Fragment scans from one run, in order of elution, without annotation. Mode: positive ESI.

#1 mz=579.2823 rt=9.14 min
98.072,7;126.067,24;130.059,9;132.112,7;138.068,100;139.075,7;144.077,12;148.074,15;168.081,50;169.087,7;185.152,8;186.091,61;187.098,13;197.142,9;204.103,83;205.104,7;219.136,7;230.121,7;235.130,10;236.098,7;276.131,27;279.194,7;291.149,15;297.170,10;298.242,9;300.183,8;301.167,20;329.167,18;344.157,7;350.207,9;362.203,11;363.195,9;365.210,7;476.219,7;479.250,7;576.405,6

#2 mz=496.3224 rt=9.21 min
155.096,7;169.076,8;183.094,22;183.166,95;184.168,11;211.167,5;238.144,14;253.137,16;266.138,100;267.148,18;328.250,4;351.237,80;352.238,18;379.230,6

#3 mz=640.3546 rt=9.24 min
120.091,6;130.064,4;155.135,5;183.129,14;185.181,47;186.185,7;187.126,4;199.087,13;201.141,39;211.164,8;213.180,29;214.138,4;229.136,20;266.171,33;279.144,5;284.186,6;294.169,9;298.170,9;299.129,6;312.183,100;313.187,16;330.195,34;331.196,6;342.238,8;343.194,4;360.137,5;411.262,8;428.181,20;429.184,5;429.271,16;527.258,6;542.368,20;543.375,8;640.355,15

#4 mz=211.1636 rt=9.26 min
98.070,23;112.037,8;114.069,5;114.104,9;137.081,6;138.141,55;139.142,6;153.080,17;154.086,100;155.094,8;155.167,12;166.138,6;183.165,31;184.170,9;194.135,7;209.155,5;211.163,80

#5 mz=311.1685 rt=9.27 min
103.046,5;107.061,45;108.064,16;111.100,7;113.044,5;114.051,11;119.062,14;120.092,85;130.061,6;136.088,100;137.090,12;137.142,6;141.070,7;142.091,6;144.043,6;146.074,17;147.058,10;147.093,5;148.994,6;151.103,5;152.066,5;167.091,6;172.089,7;175.077,6;177.117,9;177.151,6;178.119,6;205.114,14;206.120,9;220.108,5;238.145,46;239.142,13;251.148,6;266.150,5;283.169,11;309.187,6

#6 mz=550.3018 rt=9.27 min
119.053,8;136.087,100;148.067,7;155.097,16;173.073,6;175.067,9;188.092,13;197.144,33;205.114,9;222.100,6;223.130,43;225.140,13;226.180,15;229.184,9;230.133,19;239.123,16;240.135,5;244.149,6;245.140,6;251.131,9;258.174,6;259.117,7;263.160,6;272.187,6;286.148,5;287.133,6;287.160,11;312.182,18;318.211,6;429.246,8;430.255,7;433.246,7;506.321,7;508.215,6;548.307,8;550.299,19

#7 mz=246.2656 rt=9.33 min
103.051,4;107.094,6;120.056,5;120.088,9;124.098,5;125.110,8;141.110,4;142.064,5;143.044,5;143.080,6;149.120,6;153.099,4;154.084,18;166.147,5;170.133,4;172.122,5;172.190,4;184.220,6;188.122,4;189.081,5;198.155,4;202.236,5;204.087,5;210.116,4;212.094,6;218.097,5;228.140,5;228.249,22;241.050,4;246.264,100

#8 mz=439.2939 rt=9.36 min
98.068,5;116.080,38;121.115,5;125.113,6;131.061,5;132.111,7;133.115,5;136.076,5;168.117,5;178.084,5;182.092,7;183.131,51;184.135,9;196.112,5;203.201,5;209.112,9;211.126,5;214.168,5;215.157,11;224.097,6;229.178,100;230.134,5;230.184,13;245.156,5;263.157,5;266.198,6;273.120,6;274.119,5;282.132,5;308.160,6;308.304,5;337.165,5;356.662,5;394.159,6;394.245,5;423.278,5

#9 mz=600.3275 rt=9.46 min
102.065,24;120.097,5;129.078,6;136.089,7;150.070,9;179.069,7;181.113,36;182.099,4;197.145,54;198.151,11;201.145,4;209.112,54;210.113,8;211.126,4;215.157,42;231.137,5;263.168,16;279.159,6;299.136,8;300.146,8;308.119,5;310.174,12;325.233,4;327.122,4;338.166,100;339.168,17;423.259,42;424.263,7;451.268,10

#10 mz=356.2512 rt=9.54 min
109.074,9;111.101,7;113.044,14;129.082,24;130.063,8;132.113,16;133.111,7;139.121,9;148.091,6;158.126,8;158.987,9;163.047,9;166.103,7;169.155,12;184.052,7;189.113,10;193.155,8;194.077,7;195.095,7;197.146,100;206.098,8;207.145,7;211.125,7;214.066,6;214.089,7;215.160,6;236.180,9;245.173,10;265.074,7;276.714,8;277.017,7;281.203,9;303.149,7;314.193,7;336.185,6;354.167,6

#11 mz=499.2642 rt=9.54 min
120.090,6;121.112,6;127.071,6;136.083,7;143.129,5;169.057,7;173.119,12;173.144,100;174.151,30;180.095,7;186.044,17;187.124,8;195.071,6;201.142,92;202.145,19;208.183,5;247.843,6;250.163,7;254.165,6;256.089,5;272.204,6;274.155,5;295.193,10;299.129,60;300.139,7;324.133,5;339.086,5;365.227,5;376.730,5;381.225,5;383.657,6;401.277,5;414.177,5;415.255,6;436.251,6;499.270,6

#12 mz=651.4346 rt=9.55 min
183.169,9;195.130,10;197.151,7;211.165,23;233.172,10;235.166,6;239.163,7;280.229,44;281.234,5;285.089,4;294.174,6;295.188,7;307.181,5;308.223,24;312.225,10;322.206,50;323.210,12;326.240,7;326.686,5;330.231,23;331.246,4;341.254,4;353.254,4;378.234,8;391.251,6;409.280,7;419.264,13;427.297,100;428.294,36;429.239,4;429.297,7;478.183,5;493.288,4;504.361,6;610.347,5;633.439,6

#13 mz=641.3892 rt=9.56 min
103.063,9;120.092,23;121.094,8;181.114,12;183.167,100;184.169,8;211.162,32;213.107,7;217.154,31;229.174,66;230.180,24;245.149,9;266.134,30;267.140,10;278.142,8;286.203,57;287.203,8;295.193,31;296.191,7;328.199,21;330.244,33;356.197,9;366.236,7;367.245,18;368.194,6;369.250,12;385.236,16;396.168,7;413.230,10;425.260,18;433.285,21;434.293,7;453.256,21;538.346,27;566.345,12;639.438,7

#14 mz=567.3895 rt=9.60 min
182.095,8;196.112,10;295.190,100;296.194,15

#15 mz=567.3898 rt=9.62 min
182.093,5;196.111,10;225.143,6;263.164,70;265.213,5;295.192,100;296.195,15;308.190,5;360.228,62

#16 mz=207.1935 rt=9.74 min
95.060,7;103.063,20;109.112,4;114.047,4;120.092,100;121.094,17;130.074,6;136.063,6;145.113,4;149.075,7;160.981,5;161.051,4;166.097,6;188.169,4

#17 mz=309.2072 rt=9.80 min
97.071,5;98.105,5;105.051,5;112.088,5;115.096,4;116.033,5;120.092,9;123.090,12;125.105,5;136.051,7;137.123,5;146.076,5;167.129,5;170.046,6;171.080,6;178.098,5;179.059,6;185.084,5;191.014,5;195.043,5;196.018,5;196.113,100;197.115,14;197.147,5;202.178,5;216.122,5;224.158,4;228.055,4;229.120,8;234.108,4;235.154,5;245.151,4;262.242,5;263.188,8;291.197,5;309.208,68

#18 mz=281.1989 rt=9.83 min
99.051,6;105.064,5;120.092,10;121.096,7;135.104,12;144.056,5;147.132,7;154.061,5;166.118,6;169.011,5;174.112,6;176.082,5;183.051,6;191.124,6;219.075,5;234.095,5;236.065,6;239.068,5;254.131,5;261.778,5;279.235,19;281.196,100

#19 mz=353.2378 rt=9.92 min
128.043,7;148.128,5;153.076,4;158.147,4;166.103,4;179.121,5;190.086,4;192.120,5;196.095,4;199.186,4;201.140,5;207.079,4;211.098,5;214.097,4;217.009,7;221.111,5;228.092,4;235.156,8;247.207,7;248.184,59;249.189,13;266.201,32;267.197,6;271.128,4;280.697,4;281.195,6;291.235,9;292.232,8;303.245,5;305.218,6;307.224,6;317.208,6;335.225,33;336.226,8;351.248,8;353.239,100

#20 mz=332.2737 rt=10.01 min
95.097,17;97.076,6;109.092,5;119.057,5;121.111,12;124.121,9;136.074,100;137.075,20;140.133,4;149.076,18;152.072,6;156.066,4;158.089,7;159.105,4;163.160,6;170.061,5;173.081,4;180.190,5;189.183,8;200.146,6;201.059,4;209.055,4;222.151,4;223.082,5;223.184,5;225.064,9;225.211,5;226.199,9;227.185,4;237.204,5;247.193,4;250.204,16;261.145,4;268.210,11;288.089,5;330.088,5

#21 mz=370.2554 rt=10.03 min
96.052,7;105.082,9;121.114,8;132.117,6;137.069,8;156.065,8;161.151,7;173.152,7;177.021,10;177.103,7;184.125,8;200.180,7;210.113,7;210.159,9;214.124,6;215.114,6;223.132,7;227.049,7;229.026,8;235.148,7;247.031,6;249.156,8;252.107,7;265.197,8;265.236,6;283.214,15;297.237,10;299.104,8;307.143,7;308.239,10;322.184,8;350.231,10;352.239,20;356.208,7;368.273,11;370.255,100

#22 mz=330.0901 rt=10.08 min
98.992,8;104.080,5;119.046,5;119.095,4;123.140,5;135.067,4;136.075,100;137.075,19;137.102,4;138.141,6;145.120,5;149.070,5;150.107,4;168.111,5;180.196,5;199.114,5;296.251,4;330.091,11

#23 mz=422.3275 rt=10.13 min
120.091,13;131.071,4;136.087,5;137.029,6;140.040,5;140.080,4;152.088,10;152.122,6;162.067,5;165.140,6;166.101,7;167.078,4;186.113,4;187.090,4;198.094,5;199.133,4;206.099,7;214.983,4;230.118,5;250.202,11;255.120,4;263.201,4;266.198,4;274.153,4;280.216,8;281.218,5;283.146,6;290.053,4;305.096,5;307.102,4;325.159,4;334.347,4;343.260,4;380.379,4;420.311,20;422.329,100

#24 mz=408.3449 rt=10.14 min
98.107,3;120.098,3;128.093,3;136.076,5;156.087,3;158.991,5;171.028,6;173.026,3;173.149,3;178.098,3;181.138,3;213.107,3;215.039,3;218.033,3;227.071,3;227.121,4;258.208,3;330.097,6;345.289,5;346.271,3;362.970,3;376.239,6;392.294,3;399.001,3;406.332,73;408.348,100

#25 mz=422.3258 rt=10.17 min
95.098,7;99.075,7;121.091,6;144.055,5;145.117,5;149.076,5;152.883,5;161.151,7;178.091,7;179.128,5;186.036,7;186.151,5;197.152,5;231.131,8;235.114,5;235.158,5;239.160,6;250.202,5;252.192,5;266.192,11;267.199,5;278.210,5;280.222,9;283.164,5;287.300,6;291.157,7;315.303,7;317.324,6;333.161,16;363.255,5;376.236,8;378.223,5;392.704,5;420.308,30;420.371,5;422.328,100

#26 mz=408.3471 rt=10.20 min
406.330,100;408.344,47

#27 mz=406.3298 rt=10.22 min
98.992,2;111.121,1;121.087,1;123.132,1;130.081,1;135.125,1;136.073,22;136.149,2;137.076,2;153.061,1;155.044,1;156.028,1;165.099,1;171.032,1;172.139,1;172.992,1;173.076,1;181.147,1;200.045,1;204.103,1;213.037,2;230.092,1;232.130,1;235.135,1;246.088,1;247.223,1;249.184,1;250.067,1;257.092,1;261.060,1;271.153,1;361.283,1;376.242,2;387.212,1;404.316,3;406.330,100

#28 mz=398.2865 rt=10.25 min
107.095,7;123.090,7;123.132,7;124.024,8;135.131,7;142.057,21;157.028,7;163.145,8;165.146,7;167.111,7;181.182,7;184.072,7;189.111,8;195.173,7;196.983,7;212.104,7;230.280,8;233.144,12;273.257,7;279.227,8;280.218,7;284.084,7;285.148,7;290.288,9;336.282,40;337.288,13;344.261,10;345.270,11;348.254,8;361.290,8;366.327,9;378.267,21;380.280,19;396.263,19;396.311,10;398.284,100

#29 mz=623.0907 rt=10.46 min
126.005,4;269.958,4;289.970,7;292.948,4;309.980,4;329.991,4;331.985,11;333.978,4;351.992,7;353.993,4;373.996,4;394.005,22;396.003,4;414.014,11;416.012,13;456.030,22;458.027,8;476.041,23;478.034,37;479.034,4;540.056,95;541.055,9;558.066,30;623.089,100

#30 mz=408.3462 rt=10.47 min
105.076,5;153.013,4;167.109,6;171.028,18;172.034,4;174.991,8;175.141,6;197.114,5;199.070,4;216.061,4;225.055,6;227.063,4;236.184,11;238.003,4;245.230,4;253.142,6;265.238,5;273.241,5;289.105,5;289.206,5;306.241,4;307.210,12;307.241,4;309.066,5;330.103,10;346.270,17;347.275,5;364.244,11;366.242,5;377.251,4;390.264,10;392.275,6;393.291,4;406.286,5;406.328,71;408.349,100

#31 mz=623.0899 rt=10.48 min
269.960,4;287.976,5;289.972,5;291.967,5;311.976,4;331.987,9;333.987,4;351.994,7;353.986,4;373.998,4;394.009,23;414.017,13;416.010,11;456.029,15;458.027,4;476.039,18;478.034,33;479.028,4;540.056,84;541.060,9;558.068,30;623.090,100

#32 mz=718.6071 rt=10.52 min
109.113,8;122.118,4;123.128,9;132.999,4;149.146,5;155.026,5;228.063,4;239.262,5;265.282,6;308.326,7;313.298,5;327.180,6;339.321,12;385.233,6;394.271,4;398.288,7;431.199,4;575.562,5;577.571,100;578.576,54;579.572,14;580.612,5

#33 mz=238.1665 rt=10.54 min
109.076,6;119.097,4;136.125,17;148.089,12;150.140,8;178.139,100;179.139,17;220.032,4;238.164,10

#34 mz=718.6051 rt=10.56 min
109.110,5;149.152,7;239.256,5;247.268,5;265.276,9;404.232,4;408.340,5;575.550,7;577.572,100;578.575,32;579.572,11

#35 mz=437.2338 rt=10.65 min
102.064,3;109.039,3;111.130,3;115.018,4;120.088,3;140.073,4;140.091,3;147.090,3;158.996,3;161.105,3;164.098,3;166.097,3;178.089,15;179.095,3;192.102,3;207.110,3;207.150,5;211.065,4;214.070,4;215.035,3;224.091,5;232.032,3;242.070,3;249.123,3;253.204,3;272.129,3;299.240,3;303.142,7;309.125,3;312.125,3;319.262,3;330.242,3;390.211,6;419.111,3;435.312,3;437.236,100

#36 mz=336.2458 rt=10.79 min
106.063,4;107.102,5;112.047,4;131.097,5;141.035,5;147.137,4;151.099,3;167.119,4;177.144,4;194.995,4;196.110,8;209.139,4;214.180,4;218.135,7;219.157,4;221.175,4;222.101,6;223.101,7;227.061,6;227.180,3;235.154,4;236.895,4;237.155,3;239.251,4;246.209,22;247.187,11;248.219,5;249.165,3;265.205,40;267.232,3;276.205,4;277.205,6;279.054,3;334.258,6;336.245,100

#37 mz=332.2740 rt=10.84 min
95.095,7;97.076,5;100.029,4;106.059,100;107.065,6;107.098,15;109.113,11;121.111,19;123.129,8;127.122,5;135.128,20;191.198,23;209.210,10;223.083,25;225.063,42;226.062,6;227.045,6;250.242,13;266.237,6;277.247,5;281.084,5;283.058,7;296.250,19;297.246,8;299.091,15;314.266,8;315.263,9

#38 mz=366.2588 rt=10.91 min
131.100,3;140.087,3;142.060,28;143.064,5;147.076,2;148.135,2;161.112,3;165.149,3;177.144,4;185.190,3;190.078,3;229.217,4;233.221,7;245.119,3;246.076,3;247.190,8;261.222,14;265.203,23;266.204,3;267.216,3;268.167,3;279.239,4;304.251,60;305.253,11;306.265,15;307.268,4;322.216,5;323.243,3;324.267,3;326.204,3;329.288,5;330.238,3;348.243,15;349.244,2;350.261,15;366.261,100

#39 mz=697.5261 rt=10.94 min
304.252,6;334.230,5;352.242,76;353.247,13;354.258,15;366.259,100;367.263,24;368.274,38;369.277,6

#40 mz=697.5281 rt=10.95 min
142.062,4;304.255,6;334.231,5;352.243,58;353.246,12;354.258,14;366.260,100;367.263,21;368.275,32;369.281,5

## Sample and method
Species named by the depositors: Colostethus panamansis
Instrument: maXis
Extract: ethyl acetate
Setting: dorsal skin
Medium: R2A broth
Title: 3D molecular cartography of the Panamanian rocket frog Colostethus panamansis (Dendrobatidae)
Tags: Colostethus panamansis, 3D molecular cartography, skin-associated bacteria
